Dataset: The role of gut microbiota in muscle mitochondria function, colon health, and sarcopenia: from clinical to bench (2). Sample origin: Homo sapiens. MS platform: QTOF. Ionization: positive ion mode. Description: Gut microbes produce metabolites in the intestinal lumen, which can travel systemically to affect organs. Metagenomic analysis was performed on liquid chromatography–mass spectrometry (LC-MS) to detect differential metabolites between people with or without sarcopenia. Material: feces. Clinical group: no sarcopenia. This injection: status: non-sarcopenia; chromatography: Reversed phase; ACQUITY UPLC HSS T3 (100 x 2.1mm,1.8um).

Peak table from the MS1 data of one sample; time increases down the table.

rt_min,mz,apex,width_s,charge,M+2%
3.95,402.2,5.5e2,2,-,-
3.95,801.4,4.7e2,2,-,-
3.95,241.1,4.0e2,11,-,-
3.96,81.1,4.2e2,3,-,-
3.97,281.2,4.8e2,29,-,-
3.97,125.1,3.5e2,2,-,-
3.98,259.2,4.4e2,7,-,-
3.98,85.1,3.1e2,3,-,-
3.98,220.2,6.2e2,3,-,-
3.98,280.2,5.9e2,4,-,-
3.98,736.4,3.7e2,2,-,-
3.99,745.4,1.5e3,3,-,-
3.99,325.2,1.4e3,2,-,-
3.99,347.2,9.2e2,6,-,-
3.99,381.7,8.6e2,2,-,-
3.99,379.2,6.9e2,3,-,-
3.99,551.3,6.7e2,4,-,-
3.99,279.2,4.7e2,28,-,-
3.99,384.2,4.2e2,2,-,-
3.99,323.2,3.8e2,3,-,-
3.99,382.2,3.7e2,2,-,-
3.99,380.2,3.4e2,4,-,-
3.99,379.7,3.1e2,2,-,-
4.00,182.1,7.6e2,5,-,-
4.00,460.3,4.7e2,2,-,-
4.00,448.3,4.4e2,7,-,-
4.00,237.1,3.3e2,13,-,-
4.01,1067.6,1.5e3,4,1,-
4.01,531.8,1.0e3,5,-,-
4.01,202.0,7.2e2,3,-,-
4.01,534.3,7.0e2,4,-,-
4.01,351.2,5.4e2,4,-,-
4.01,534.8,4.2e2,3,-,-
4.01,164.1,4.2e2,6,-,-
4.01,323.2,3.4e2,5,-,-
4.02,550.8,1.2e3,4,1,-
4.02,545.8,1.0e3,4,-,-
4.02,553.3,7.7e2,4,-,-
4.02,532.3,5.8e2,4,-,-
4.02,297.2,5.4e2,5,-,-
